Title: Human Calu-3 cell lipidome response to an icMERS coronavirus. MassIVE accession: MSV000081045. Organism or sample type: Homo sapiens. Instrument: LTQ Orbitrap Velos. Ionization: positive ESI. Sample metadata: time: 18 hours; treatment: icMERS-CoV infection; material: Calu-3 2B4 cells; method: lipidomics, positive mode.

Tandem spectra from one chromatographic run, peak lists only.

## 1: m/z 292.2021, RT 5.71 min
274.1775 (100), 275.1960 (95), 209.1206 (75), 257.1874 (46), 170.0935 (20), 218.1125 (15), 239.3028 (10), 210.2053 (6), 177.1374 (6), 215.1751 (5), 180.2271 (5), 163.0606 (5), 194.1792 (4), 256.2594 (4), 232.2223 (4), 191.1745 (3), 247.2896 (3), 233.2713 (3)

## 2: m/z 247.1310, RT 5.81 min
229.1225 (100), 219.0937 (54), 201.1468 (28), 149.1044 (27), 190.8447 (25), 135.0977 (24), 205.1653 (21), 189.1633 (19), 187.0125 (18), 124.9824 (16), 124.0398 (15), 173.1674 (15), 163.0976 (14), 177.1047 (13), 203.1272 (11), 151.1101 (10), 137.0522 (8), 123.0773 (6)

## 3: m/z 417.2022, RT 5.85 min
399.3808 (100), 372.2429 (61), 400.2570 (39), 371.3236 (28), 359.2497 (23), 385.2587 (18), 381.2742 (16), 354.3700 (16), 201.2104 (16), 163.0371 (15), 297.2061 (13), 332.2514 (12), 259.1551 (12), 373.9650 (12), 369.2702 (11), 341.2538 (10), 266.2221 (10), 329.0895 (9)

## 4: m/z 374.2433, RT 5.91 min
319.1311 (100), 357.2203 (10), 291.2573 (8), 356.2686 (8), 311.2994 (5), 329.2400 (5), 263.1068 (4), 292.2211 (4), 290.1118 (3)

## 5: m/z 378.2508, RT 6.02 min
360.2281 (100), 292.2022 (45), 332.2337 (7), 304.2021 (6)

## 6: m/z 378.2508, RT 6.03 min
292.2249 (100), 360.2867 (80), 361.2167 (22), 304.3391 (7)

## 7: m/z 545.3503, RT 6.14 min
429.4220 (100), 471.3715 (100), 353.4380 (83), 485.4695 (83), 425.4150 (80), 411.3569 (80), 295.3107 (73), 527.5065 (65), 510.2227 (53), 413.4200 (50), 369.2677 (45), 237.2442 (37), 528.1154 (34), 296.2687 (27), 311.1756 (27), 528.8602 (23), 446.1642 (22), 339.1532 (21)

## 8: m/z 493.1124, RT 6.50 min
393.2493 (100), 392.3984 (60), 475.3816 (38), 292.2370 (18), 394.4179 (14), 293.3422 (13), 474.5708 (13), 435.4787 (13), 461.3898 (13), 434.7551 (12), 449.2806 (12), 426.3806 (12), 404.6568 (9), 381.3238 (9), 457.3839 (9), 476.1820 (9), 306.3432 (7), 448.3159 (7)

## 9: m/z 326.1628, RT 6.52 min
308.1874 (100), 309.1945 (70), 219.0408 (56), 250.9958 (51), 243.0803 (44), 291.2910 (17), 298.2662 (14), 281.1844 (14), 290.2177 (14), 266.2164 (13), 273.3111 (12), 174.9705 (11), 267.1951 (10), 280.2014 (10), 294.2399 (9), 188.1262 (9), 268.2819 (9), 241.0840 (8)

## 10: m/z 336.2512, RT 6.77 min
336.2495 (100), 318.1786 (54), 252.1294 (19), 319.1554 (6), 308.3332 (4), 278.2119 (4), 258.9914 (4), 300.2621 (3), 251.0311 (3), 275.2107 (3), 280.1278 (3), 273.0456 (3), 231.1123 (3), 178.0955 (2), 291.2049 (2), 134.0173 (2), 234.1759 (2)

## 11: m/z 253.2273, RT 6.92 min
235.1359 (100), 217.1243 (18), 225.1713 (12), 193.1230 (10), 195.1217 (10), 211.1242 (10), 197.1343 (8), 123.0952 (6), 236.1722 (6), 207.0868 (6), 137.1343 (6), 179.1349 (5), 177.0690 (5), 175.1410 (4), 112.9996 (4), 151.1499 (3), 189.2099 (3)

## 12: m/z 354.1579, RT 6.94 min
336.2814 (100), 103.0858 (65), 337.2904 (62), 175.1242 (36), 296.2887 (34), 294.2292 (21), 318.2415 (20), 269.1646 (18), 280.1311 (18), 270.0691 (14), 276.1666 (13), 322.3527 (9), 298.3018 (8), 204.1655 (8), 253.0345 (7), 271.0726 (7), 345.2997 (7), 236.2902 (7)

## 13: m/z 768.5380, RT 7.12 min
465.3253 (100), 670.5903 (99), 751.4008 (71), 393.3466 (56), 627.6984 (40), 485.4160 (39), 671.4817 (37), 687.3757 (36), 709.5494 (32), 376.6803 (30), 750.4080 (28), 680.0421 (26), 271.1003 (25), 611.0795 (24), 758.8721 (24), 752.2719 (22), 455.3246 (21), 296.1977 (20)

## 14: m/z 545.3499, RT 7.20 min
485.4231 (100), 376.2215 (62), 527.5422 (58), 429.3120 (56), 457.3015 (30), 487.3117 (30), 170.1077 (28), 413.3462 (26), 482.1516 (19), 363.1982 (18), 471.3698 (17), 500.5430 (15), 501.4796 (15), 293.2210 (14), 371.3068 (13), 491.2668 (13), 343.3626 (12), 425.2247 (12)

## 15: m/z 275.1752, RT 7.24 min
219.0779 (100), 257.1427 (49), 247.1699 (18), 189.0759 (15), 229.1654 (10), 258.1949 (9), 217.1370 (9), 148.9625 (9), 233.0571 (6), 218.2795 (5), 153.1284 (5), 239.1126 (4), 231.0437 (3), 215.1206 (3), 151.0792 (3)

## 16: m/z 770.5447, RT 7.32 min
753.2258 (100), 465.2851 (89), 726.4014 (74), 487.3439 (58), 563.6234 (53), 207.9112 (45), 394.2470 (45), 622.4997 (41), 696.3799 (39), 466.2535 (36), 685.2551 (35), 531.3580 (34), 659.1831 (34), 585.7905 (31), 484.3320 (28), 712.4184 (27), 505.2848 (27), 485.3356 (26)

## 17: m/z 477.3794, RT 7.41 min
102.0896 (100), 376.3181 (44), 378.3378 (30), 377.3387 (19), 459.4119 (5), 364.3831 (3)

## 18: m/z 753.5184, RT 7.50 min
377.2632 (100), 376.2603 (57), 378.2655 (51), 151.8322 (3)

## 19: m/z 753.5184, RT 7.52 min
377.2483 (100), 376.2403 (63), 378.2225 (61)

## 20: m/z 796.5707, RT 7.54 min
399.3550 (100), 531.3976 (90), 698.7871 (69), 493.5698 (60), 737.5556 (47), 485.2502 (47), 398.3538 (36), 656.6081 (32), 310.3286 (28), 696.4553 (26), 512.8087 (26), 770.4910 (23), 604.1091 (23), 779.3759 (22), 370.2811 (22), 509.4341 (21), 221.9240 (21), 689.2783 (21)

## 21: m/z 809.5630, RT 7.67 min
625.7311 (100), 765.9729 (83), 638.3922 (65), 323.0704 (60), 434.2291 (57), 547.4183 (55), 712.7305 (51), 207.9889 (51), 611.0042 (51), 435.3358 (47), 505.1758 (46), 781.3278 (39), 539.5374 (38), 633.5635 (37), 533.3988 (36), 603.8496 (31), 765.2947 (31), 704.4841 (30)

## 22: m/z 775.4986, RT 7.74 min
399.2448 (100), 398.2413 (60), 400.2477 (57)

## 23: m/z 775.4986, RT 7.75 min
399.2836 (100), 400.2784 (61), 398.2729 (57)

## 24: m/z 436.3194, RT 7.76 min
377.2632 (100), 436.3138 (45), 376.2613 (26), 378.2664 (25), 190.7999 (7), 229.0994 (7), 128.9525 (6), 343.3645 (6), 132.0911 (6), 93.9732 (6), 231.9129 (6)

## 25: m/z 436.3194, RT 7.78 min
377.3228 (100), 378.2901 (30), 418.3366 (27), 376.3623 (22), 419.3717 (20), 391.2298 (9), 380.2909 (5), 351.2497 (5), 363.3229 (5), 400.3862 (4), 263.1765 (4), 323.2470 (4), 185.0793 (3), 360.0822 (3)

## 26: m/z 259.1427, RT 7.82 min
217.1116 (100), 203.0732 (71), 241.2426 (57), 137.1077 (27), 231.2312 (25), 201.2382 (23), 245.2940 (13), 175.1625 (12), 149.1642 (11), 215.1814 (11), 242.2805 (7), 187.2045 (6), 185.1618 (6), 133.1780 (5), 173.1835 (5), 108.9963 (5), 203.9655 (4), 199.2114 (4)

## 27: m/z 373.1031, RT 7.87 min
128.9542 (100), 335.2383 (83), 222.8074 (70), 193.0045 (69), 138.9738 (66), 212.8633 (64), 309.8972 (64), 140.0681 (62), 333.8585 (62)

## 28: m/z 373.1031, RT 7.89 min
355.3984 (100), 356.4380 (50), 337.2922 (30), 315.2823 (28), 313.0450 (24), 306.8040 (20), 328.1976 (14), 310.3180 (14), 218.9908 (14), 241.1747 (13), 299.2535 (13), 357.3634 (12), 358.2052 (12), 283.2627 (12), 287.2494 (12), 207.0516 (11), 335.2449 (9), 163.0735 (8)

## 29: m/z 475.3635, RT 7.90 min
376.2597 (100), 100.1119 (53), 475.3618 (12)

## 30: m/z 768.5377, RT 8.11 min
393.3161 (100), 751.4577 (62), 376.3023 (41), 670.3408 (10), 647.5204 (8), 484.3073 (8), 671.5188 (8), 528.4277 (7), 609.9235 (7), 737.2059 (7), 465.3235 (6), 668.5148 (5)

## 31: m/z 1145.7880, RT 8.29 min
1058.7090 (100), 863.2083 (62), 1059.4572 (62), 1061.2117 (47), 635.2121 (45), 1087.7213 (43), 973.5313 (40), 1086.4865 (32), 779.0541 (27), 1060.5615 (27), 1082.1251 (22), 868.9266 (16), 1128.4957 (14), 1101.4392 (13), 838.2363 (5)

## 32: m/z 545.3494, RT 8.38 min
485.3639 (100), 413.3840 (33), 487.4339 (32), 501.1531 (30), 527.4112 (26), 376.4590 (24), 469.2781 (18), 327.3521 (15), 528.3372 (15), 451.3997 (13), 519.9837 (13), 299.1874 (12), 237.0953 (12), 387.8763 (12), 355.3655 (12), 342.2914 (12), 471.4706 (12), 304.2654 (11)

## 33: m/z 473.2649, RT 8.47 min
455.3892 (100), 456.3474 (55), 374.2291 (37), 428.2959 (29), 413.2747 (26), 417.3184 (23), 415.3567 (19), 414.3033 (17), 355.3127 (14), 400.2369 (11), 430.2710 (10), 341.3142 (10), 410.3626 (10), 432.4239 (10), 388.3218 (8), 437.2266 (8), 371.1615 (8), 353.3361 (8)

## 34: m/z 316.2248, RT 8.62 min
316.2283 (100), 298.2126 (31), 299.2337 (14), 280.3072 (7), 289.2132 (5), 206.1648 (5), 258.1959 (3), 257.1436 (3), 243.0222 (3), 281.1663 (3), 271.2919 (2), 174.0760 (2), 149.0023 (2), 202.0458 (2), 194.2140 (2), 270.1238 (1), 246.1434 (1), 253.1754 (1)

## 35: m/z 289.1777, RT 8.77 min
271.2329 (100), 243.2701 (23), 106.1312 (19), 229.1888 (16), 149.0693 (13), 227.1870 (13), 272.3003 (13), 245.2792 (11), 261.3158 (9), 228.2442 (8), 107.1471 (7), 215.1964 (6), 167.1419 (6), 253.2881 (6), 88.0361 (5), 225.1778 (5), 161.1010 (4), 231.2559 (4)

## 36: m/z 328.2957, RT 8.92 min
310.2439 (100), 311.1849 (68), 206.0982 (45), 252.9911 (37), 251.0503 (24), 240.1439 (19), 204.9868 (14), 292.2388 (13), 252.2340 (12), 230.0619 (11), 287.0961 (7), 269.1403 (7), 180.0794 (7), 104.9812 (6), 148.9785 (6), 293.1027 (6), 174.9072 (6), 297.2389 (6)

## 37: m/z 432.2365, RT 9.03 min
331.1307 (100), 387.1936 (93), 376.1756 (25), 98.9841 (17), 320.1134 (7), 375.1749 (5), 210.9508 (4), 208.9529 (4), 377.0898 (3)

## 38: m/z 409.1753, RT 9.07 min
394.3719 (100), 391.3695 (55), 392.3188 (32), 349.2987 (13), 351.2569 (10), 393.3074 (10), 281.2886 (10), 373.3879 (7), 307.3434 (7), 390.4446 (7), 321.3304 (6), 353.2631 (5), 327.3023 (5), 255.2047 (5), 374.2249 (5), 363.3576 (5), 377.2518 (5), 205.1253 (5)

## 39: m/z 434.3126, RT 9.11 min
376.2599 (100), 333.1352 (75), 98.9843 (63), 389.1991 (53), 244.9984 (50), 164.9209 (40), 416.2888 (34), 378.0962 (33), 332.1334 (29), 408.2375 (17), 183.0434 (16), 261.7207 (16)

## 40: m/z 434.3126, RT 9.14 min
389.2036 (100), 416.3130 (79), 376.2841 (41), 322.9772 (35), 417.3150 (32), 390.3438 (30), 388.2790 (25), 377.2547 (24), 320.9676 (20), 211.0425 (14), 378.2613 (14), 164.8472 (13), 279.1717 (9), 375.3436 (8), 374.3253 (8), 349.2326 (8), 336.1682 (7), 332.2156 (7)

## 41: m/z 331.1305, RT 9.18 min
275.0635 (100), 174.9958 (64), 231.0482 (43), 313.2305 (31), 253.0223 (11), 82.9351 (10), 227.1039 (8), 181.0753 (7), 322.3643 (5), 255.2465 (4), 209.1805 (4), 101.0930 (3)

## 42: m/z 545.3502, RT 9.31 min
485.3709 (100), 487.3389 (48), 527.3806 (47), 528.2220 (45), 510.3929 (36), 413.3843 (25), 469.4195 (24), 501.3149 (18), 471.4375 (17), 500.2651 (16), 393.4276 (13), 355.2976 (12), 460.2397 (12), 502.5423 (12), 445.0999 (10), 330.0918 (10), 255.2535 (8), 279.0913 (8)

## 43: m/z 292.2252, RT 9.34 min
275.1997 (100), 274.1889 (42), 257.1921 (28), 170.0947 (9), 239.2773 (6), 236.2535 (6), 156.1585 (6), 163.0491 (4), 180.2191 (4), 166.1318 (4), 159.0597 (4), 194.2209 (3)

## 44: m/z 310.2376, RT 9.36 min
293.2112 (100), 310.2352 (63), 275.2005 (50), 247.2060 (39), 265.2162 (12), 113.0960 (12), 292.2278 (11), 163.1119 (11), 223.1337 (8), 278.2483 (8), 165.1275 (8), 149.0962 (8), 109.1013 (8), 257.1892 (7), 95.0850 (6), 128.9534 (6), 135.1170 (6), 107.0858 (5)

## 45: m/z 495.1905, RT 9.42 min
439.1284 (100), 369.1827 (92), 495.1909 (74), 313.1200 (50), 181.0262 (30), 283.1094 (18), 179.0469 (11), 127.0154 (10), 195.0418 (10), 329.1149 (9), 209.0582 (7), 227.0473 (6), 257.0558 (4), 383.0667 (3)

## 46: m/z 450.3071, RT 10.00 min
392.3226 (100), 394.2211 (13), 432.3698 (13), 433.3878 (7), 393.1769 (5), 365.3502 (4), 418.3280 (4)

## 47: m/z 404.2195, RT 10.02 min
386.4535 (100), 387.3486 (46), 376.4078 (37), 341.3100 (34), 233.0833 (33), 332.2307 (21), 369.3536 (16), 346.2251 (15), 385.2297 (14), 320.1416 (13), 319.3865 (12), 358.2187 (12), 361.1658 (11), 344.3153 (11), 326.1759 (10), 154.1863 (9), 215.1740 (9), 317.2034 (8)

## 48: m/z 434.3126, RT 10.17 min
389.2698 (100), 416.4523 (75), 376.3856 (68), 350.2964 (64), 322.9542 (55), 321.0656 (52), 417.3807 (37), 378.1852 (36), 377.3604 (32), 434.3085 (32), 388.3308 (25), 325.0096 (19), 321.9920 (18), 425.3242 (18), 333.3306 (17), 361.3732 (16), 398.4637 (15), 332.3300 (13)

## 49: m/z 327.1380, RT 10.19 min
205.0863 (100), 309.1490 (86), 249.0915 (69), 327.1381 (52), 105.0335 (25), 171.0444 (16), 177.0549 (7), 98.9841 (7), 149.0600 (5), 281.1151 (4)

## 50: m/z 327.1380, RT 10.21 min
309.1626 (100), 205.0403 (78), 249.0758 (14), 251.0674 (11), 327.1341 (7), 104.9871 (6)

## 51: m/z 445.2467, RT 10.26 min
429.0713 (100), 427.2996 (19), 345.4039 (7), 387.1951 (6), 340.9046 (4), 385.2398 (4), 297.2383 (4), 429.6723 (3), 281.1890 (3)

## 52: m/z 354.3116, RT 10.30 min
103.0167 (100), 175.1003 (60), 337.3578 (40), 336.3042 (29), 323.3794 (5), 267.1858 (5), 233.1595 (5), 316.3462 (5), 226.2238 (4), 308.3249 (4), 282.2756 (4), 172.1965 (3)

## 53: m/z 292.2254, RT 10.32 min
275.2126 (100), 274.2044 (36), 257.1933 (28), 170.1880 (14), 156.1325 (6), 233.2173 (5), 149.1021 (4), 208.1617 (4), 235.2127 (4), 194.1640 (4), 159.1028 (3), 173.1329 (3)

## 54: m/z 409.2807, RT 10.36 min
391.2668 (100), 392.3264 (45), 363.3168 (26), 311.2945 (15), 349.2449 (13), 374.3051 (12), 351.3318 (9), 255.2667 (9), 310.2768 (9), 377.3641 (8), 321.1723 (7), 335.3134 (7), 373.4420 (6), 325.1255 (5), 237.2584 (5), 267.3101 (5), 345.6569 (5), 367.0966 (5)

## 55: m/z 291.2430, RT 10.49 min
273.1746 (100), 274.1732 (16), 169.0412 (14), 275.2130 (13), 245.1992 (12), 217.0658 (12), 148.9614 (11), 151.1065 (10), 255.1895 (10), 263.1447 (10), 235.1829 (9), 207.0643 (9), 249.1238 (9), 205.2007 (7), 215.1583 (7), 136.9621 (7), 247.1765 (6), 123.0112 (6)

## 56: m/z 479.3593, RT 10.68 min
392.3058 (100), 461.5276 (16), 367.3974 (15), 318.2036 (7), 462.4099 (6), 423.1946 (5), 422.2924 (5), 419.3300 (5), 421.5038 (4), 395.0951 (3), 394.2622 (3)

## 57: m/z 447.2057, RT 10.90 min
391.1855 (100), 353.2198 (55), 289.1842 (13), 431.1707 (11), 392.2346 (7), 141.1156 (6), 429.3560 (6), 335.2127 (4), 430.3305 (4), 403.1804 (3), 85.1165 (3), 307.2198 (3)

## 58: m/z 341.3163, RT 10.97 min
219.0277 (100), 324.2476 (66), 323.2093 (55), 278.2285 (42), 293.2210 (36), 196.0786 (20), 149.0561 (14), 269.2625 (13), 247.2069 (11), 294.2032 (10), 182.1921 (7), 114.0766 (6), 128.0152 (6), 295.2989 (5), 287.2343 (5), 221.0791 (5), 285.2124 (5), 219.9697 (4)

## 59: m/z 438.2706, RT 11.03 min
421.2809 (100), 393.4216 (61), 318.2921 (29), 392.3929 (14), 420.1456 (10)

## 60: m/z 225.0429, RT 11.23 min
207.1370 (100), 105.0311 (62), 209.0690 (24), 189.0911 (17), 123.1153 (12), 137.0954 (11), 167.1479 (11), 111.0854 (9), 208.0723 (9), 151.1156 (8), 165.1442 (7), 147.0684 (7), 183.0632 (7), 193.1508 (6), 127.0994 (6), 169.1729 (6), 119.0255 (5), 141.0328 (5)
